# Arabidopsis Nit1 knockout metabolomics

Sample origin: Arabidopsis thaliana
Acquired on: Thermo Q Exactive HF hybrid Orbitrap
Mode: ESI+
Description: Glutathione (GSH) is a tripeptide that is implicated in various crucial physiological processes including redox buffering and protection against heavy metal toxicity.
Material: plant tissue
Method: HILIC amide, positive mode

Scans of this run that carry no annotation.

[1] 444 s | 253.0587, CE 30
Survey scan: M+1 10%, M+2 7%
(59.0603, 1), (189.0934, 1), (216.9060, 1), (253.0587, 100)

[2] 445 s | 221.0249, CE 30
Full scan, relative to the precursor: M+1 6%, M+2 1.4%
(50.0240, 7), (62.9920, 7), (175.0874, 10), (221.0251, 100)

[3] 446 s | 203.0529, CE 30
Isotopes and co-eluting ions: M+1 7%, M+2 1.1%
(129.1389, 1), (203.0528, 100)

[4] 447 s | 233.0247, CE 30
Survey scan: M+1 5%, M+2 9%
(69.9556, 2), (76.9202, 2), (127.0120, 2), (233.0246, 100)

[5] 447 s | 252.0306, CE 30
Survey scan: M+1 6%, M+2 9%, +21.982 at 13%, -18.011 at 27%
(63.0050, 1), (252.0305, 100)

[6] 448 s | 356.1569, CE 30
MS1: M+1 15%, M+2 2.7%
(194.1039, 100), (356.1576, 2)

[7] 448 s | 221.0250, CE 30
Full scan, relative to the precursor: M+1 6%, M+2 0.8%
(63.4673, 9), (221.0246, 100)

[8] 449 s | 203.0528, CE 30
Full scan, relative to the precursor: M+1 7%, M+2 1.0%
(129.1383, 1), (203.0529, 100)

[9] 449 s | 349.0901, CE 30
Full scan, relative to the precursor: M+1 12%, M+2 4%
(214.0240, 1), (349.0900, 100)

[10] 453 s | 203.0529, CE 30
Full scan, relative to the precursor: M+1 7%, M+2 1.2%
(86.0966, 5), (112.1123, 3), (129.1387, 4), (203.0528, 100)

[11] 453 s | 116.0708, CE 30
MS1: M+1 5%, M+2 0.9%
(70.0653, 100), (116.0707, 27)

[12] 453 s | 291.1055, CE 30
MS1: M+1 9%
(291.0284, 1), (291.1052, 100), (291.1816, 1)

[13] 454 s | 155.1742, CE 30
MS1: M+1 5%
(87.0442, 34), (155.1741, 100)

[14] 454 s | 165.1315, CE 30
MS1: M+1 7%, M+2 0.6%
(85.0285, 3), (103.0391, 16), (105.1103, 4), (123.0441, 1), (165.1314, 100)

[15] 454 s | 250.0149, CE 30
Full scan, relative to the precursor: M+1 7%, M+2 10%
(146.9514, 24), (214.1083, 1), (218.0780, 1), (232.1176, 4), (250.0149, 100)

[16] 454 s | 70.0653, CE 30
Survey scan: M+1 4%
(68.0497, 2), (70.0653, 100)

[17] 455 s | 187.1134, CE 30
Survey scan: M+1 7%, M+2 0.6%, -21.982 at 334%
(125.0211, 100), (143.0318, 2), (187.1135, 34)

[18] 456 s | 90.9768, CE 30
(56.6407, 95), (72.9460, 100), (80.7180, 100)

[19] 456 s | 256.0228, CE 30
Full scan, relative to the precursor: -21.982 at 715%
(152.9594, 100), (256.0227, 9)

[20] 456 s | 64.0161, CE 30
(50.3569, 91), (51.1265, 100), (52.8531, 98), (53.7823, 96)

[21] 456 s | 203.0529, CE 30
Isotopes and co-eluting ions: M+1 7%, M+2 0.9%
(203.0528, 100), (203.0977, 1)

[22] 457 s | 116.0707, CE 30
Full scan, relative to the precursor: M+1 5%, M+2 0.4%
(70.0653, 100), (116.0708, 26)

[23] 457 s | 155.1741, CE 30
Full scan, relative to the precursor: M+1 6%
(87.0442, 36), (155.1741, 100)

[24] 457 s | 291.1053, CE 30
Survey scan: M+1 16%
(291.0284, 1), (291.0441, 1), (291.1051, 100)

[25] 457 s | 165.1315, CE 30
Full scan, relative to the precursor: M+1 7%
(85.0285, 2), (103.0391, 15), (105.1103, 3), (165.1315, 100)

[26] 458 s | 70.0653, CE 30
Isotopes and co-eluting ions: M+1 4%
(68.0496, 2), (70.0653, 100)

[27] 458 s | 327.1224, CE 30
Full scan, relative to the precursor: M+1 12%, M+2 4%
(70.0653, 14), (116.0707, 100), (212.0590, 39), (327.1219, 3)

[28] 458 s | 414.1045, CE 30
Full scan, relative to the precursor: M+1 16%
(116.0708, 2), (126.0527, 3), (130.9775, 23), (234.0409, 100)

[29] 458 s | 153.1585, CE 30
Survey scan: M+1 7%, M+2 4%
(85.0285, 9), (153.1585, 100)

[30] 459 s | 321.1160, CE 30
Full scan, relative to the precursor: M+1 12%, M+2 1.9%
(214.0462, 1), (321.1157, 100)

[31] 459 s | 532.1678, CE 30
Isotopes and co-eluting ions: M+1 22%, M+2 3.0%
(130.9774, 8), (234.0408, 32), (321.1157, 100)

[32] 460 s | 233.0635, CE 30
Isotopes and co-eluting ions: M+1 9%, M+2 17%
(86.0965, 1), (215.0531, 1), (233.0636, 100)

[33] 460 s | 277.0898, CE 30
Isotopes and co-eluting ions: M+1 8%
(277.0175, 1), (277.0896, 100)

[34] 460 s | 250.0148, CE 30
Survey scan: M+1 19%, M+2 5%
(146.9514, 22), (186.1128, 1), (214.1069, 1), (232.1179, 3), (250.0148, 100)

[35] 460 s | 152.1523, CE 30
(65.1093, 17), (66.1156, 4), (67.1234, 14), (152.1523, 100)

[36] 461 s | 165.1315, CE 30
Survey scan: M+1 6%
(85.0284, 2), (103.0391, 14), (105.1104, 4), (165.1315, 100)

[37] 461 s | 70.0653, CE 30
(68.0497, 2), (70.0653, 100)

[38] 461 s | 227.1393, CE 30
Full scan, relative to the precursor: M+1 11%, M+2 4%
(84.0809, 100), (227.1391, 51)

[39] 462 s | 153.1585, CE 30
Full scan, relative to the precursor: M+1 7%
(66.1156, 22), (68.1296, 16), (153.1585, 100)

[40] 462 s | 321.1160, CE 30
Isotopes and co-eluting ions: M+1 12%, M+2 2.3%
(321.0262, 1), (321.1158, 100)

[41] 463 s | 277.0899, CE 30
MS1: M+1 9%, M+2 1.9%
(277.0177, 1), (277.0896, 100), (277.1598, 1)

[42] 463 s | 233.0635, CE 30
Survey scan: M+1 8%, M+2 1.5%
(111.0439, 1), (233.0635, 100)

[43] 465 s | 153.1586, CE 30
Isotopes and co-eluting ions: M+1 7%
(66.1156, 20), (68.1296, 15), (153.1585, 100)

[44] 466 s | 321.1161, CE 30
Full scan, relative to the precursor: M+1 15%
(240.0871, 1), (321.1158, 100)

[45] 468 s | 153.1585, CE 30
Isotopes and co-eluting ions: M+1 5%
(66.1156, 21), (68.1296, 15), (153.1585, 100)

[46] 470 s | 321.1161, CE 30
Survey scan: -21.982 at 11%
(321.1156, 100), (321.2039, 1), (321.2288, 1)

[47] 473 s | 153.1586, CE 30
(135.0638, 3), (153.1585, 100)

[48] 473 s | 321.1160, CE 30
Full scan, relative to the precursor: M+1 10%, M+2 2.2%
(146.0272, 1), (154.0861, 1), (200.0916, 1), (321.1157, 100)

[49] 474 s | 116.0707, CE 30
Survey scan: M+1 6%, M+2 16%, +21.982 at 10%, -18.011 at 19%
(70.0653, 100), (116.0707, 28)

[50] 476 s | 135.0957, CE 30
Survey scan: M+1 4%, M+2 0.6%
(90.0741, 3), (93.0739, 100), (117.0852, 3), (118.0690, 2), (135.0956, 73)

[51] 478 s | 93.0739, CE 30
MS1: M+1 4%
(53.5965, 4), (61.2329, 4), (86.3876, 4), (93.0739, 100)

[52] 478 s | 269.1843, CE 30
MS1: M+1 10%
(93.0740, 8), (110.0714, 2), (135.0957, 100), (156.0770, 3)

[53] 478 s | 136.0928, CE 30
(91.0775, 2), (93.0739, 65), (94.0771, 100)

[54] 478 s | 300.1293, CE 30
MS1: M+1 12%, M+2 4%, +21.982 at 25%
(72.0445, 2), (90.0551, 100), (211.1019, 4)

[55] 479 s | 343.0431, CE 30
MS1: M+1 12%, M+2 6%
(70.0652, 1), (110.0710, 1), (132.0654, 2), (216.7741, 1), (343.0429, 100)

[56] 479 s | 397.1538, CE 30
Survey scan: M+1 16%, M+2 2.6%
(90.0550, 2), (93.0739, 100), (125.0235, 3), (143.0340, 2)

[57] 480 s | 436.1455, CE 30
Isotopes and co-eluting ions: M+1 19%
(68.0497, 3), (86.0602, 14), (132.0656, 100)

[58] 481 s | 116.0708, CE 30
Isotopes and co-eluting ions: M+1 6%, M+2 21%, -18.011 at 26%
(70.0653, 100), (116.0707, 27)

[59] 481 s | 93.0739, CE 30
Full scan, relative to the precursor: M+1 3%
(80.5821, 13), (93.0741, 100)

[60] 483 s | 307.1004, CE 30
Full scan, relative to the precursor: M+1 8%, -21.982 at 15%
(307.0174, 1), (307.0338, 1), (307.1002, 100), (307.1843, 1)

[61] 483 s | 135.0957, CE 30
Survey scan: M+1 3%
(93.0740, 100), (135.0957, 71)

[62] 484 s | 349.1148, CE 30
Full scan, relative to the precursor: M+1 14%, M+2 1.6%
(85.0285, 2), (187.0616, 100), (349.1143, 12)

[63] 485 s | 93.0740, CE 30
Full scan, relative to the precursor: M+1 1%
(81.2213, 11), (93.0739, 100)

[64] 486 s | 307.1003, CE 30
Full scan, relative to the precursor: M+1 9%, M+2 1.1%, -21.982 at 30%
(307.0179, 1), (307.0339, 1), (307.1002, 100), (307.1844, 1)

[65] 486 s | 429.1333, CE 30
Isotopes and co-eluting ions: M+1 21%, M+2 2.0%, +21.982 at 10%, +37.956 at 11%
(146.0601, 100), (148.0757, 2)

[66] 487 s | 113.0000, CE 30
(70.0653, 3), (71.0687, 2), (96.0637, 2), (96.0810, 3), (113.0000, 100)

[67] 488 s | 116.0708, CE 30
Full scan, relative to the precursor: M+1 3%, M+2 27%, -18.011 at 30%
(70.0653, 100), (116.0708, 23)

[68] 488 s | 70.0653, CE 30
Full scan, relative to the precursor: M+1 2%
(68.0497, 2), (70.0653, 100)

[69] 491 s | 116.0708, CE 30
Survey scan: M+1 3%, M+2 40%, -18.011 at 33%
(70.0653, 100), (116.0708, 25)

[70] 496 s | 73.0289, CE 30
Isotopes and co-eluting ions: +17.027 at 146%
(55.0546, 47), (56.0499, 94), (56.0580, 100), (73.0286, 55)

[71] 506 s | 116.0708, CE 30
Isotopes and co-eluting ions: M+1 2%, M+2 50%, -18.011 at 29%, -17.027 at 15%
(70.0653, 100), (116.0708, 26)

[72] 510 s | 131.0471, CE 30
(84.0445, 25), (85.0478, 100), (86.0319, 5), (103.0583, 4)

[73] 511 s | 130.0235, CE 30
(84.0445, 100), (85.0285, 5), (102.0551, 3)

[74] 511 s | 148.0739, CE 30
(63.8903, 3), (84.0445, 30), (85.0478, 94), (102.0743, 9), (103.0583, 3), (130.0495, 5), (131.0537, 100)

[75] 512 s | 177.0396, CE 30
(61.0399, 100), (74.0238, 14), (95.0129, 3), (117.0296, 18), (134.0562, 8)

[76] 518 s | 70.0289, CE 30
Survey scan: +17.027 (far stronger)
(53.0026, 2), (70.0289, 100)

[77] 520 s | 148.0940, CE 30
(84.0446, 100), (102.0552, 32), (130.0501, 26)

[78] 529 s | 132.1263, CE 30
(60.0560, 47), (61.0531, 11), (61.0593, 11), (72.0809, 57), (73.0843, 100), (98.0794, 7), (114.1022, 3), (115.1065, 41)

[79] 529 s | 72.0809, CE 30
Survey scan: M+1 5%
(55.0546, 1), (72.0809, 100)

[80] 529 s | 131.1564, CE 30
(60.0560, 38), (72.0809, 100), (97.0763, 6), (114.1028, 28)

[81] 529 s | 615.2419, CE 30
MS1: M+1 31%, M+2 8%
(60.0560, 9), (72.0809, 12), (114.1027, 8), (131.1293, 100)

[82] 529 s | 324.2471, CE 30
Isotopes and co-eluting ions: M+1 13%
(60.0560, 9), (72.0810, 10), (114.1028, 8), (131.1293, 100)

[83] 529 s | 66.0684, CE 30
(53.0390, 4), (55.0296, 6), (55.0546, 100), (56.0499, 4), (60.0560, 38)

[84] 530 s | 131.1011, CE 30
(60.0560, 41), (72.0810, 100), (97.0757, 5), (114.1028, 26)

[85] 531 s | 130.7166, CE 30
(60.0560, 39), (72.0809, 100), (97.0763, 7), (114.1028, 30)

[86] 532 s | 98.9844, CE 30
(98.9843, 100), (99.0551, 2), (99.0917, 1)

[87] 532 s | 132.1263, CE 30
(60.0560, 43), (61.0529, 9), (61.0593, 9), (72.0810, 56), (73.0842, 100), (98.0794, 3), (115.1065, 33)

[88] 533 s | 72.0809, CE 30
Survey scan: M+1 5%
(55.0546, 1), (72.0809, 100)

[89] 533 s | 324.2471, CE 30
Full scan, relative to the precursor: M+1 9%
(60.0559, 7), (72.0809, 8), (114.1028, 7), (131.1293, 100)

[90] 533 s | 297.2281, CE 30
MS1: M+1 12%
(60.0560, 8), (72.0810, 9), (114.1029, 6), (131.1293, 100)

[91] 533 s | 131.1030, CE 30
(60.0560, 37), (72.0809, 100), (97.0759, 5), (114.1028, 27)
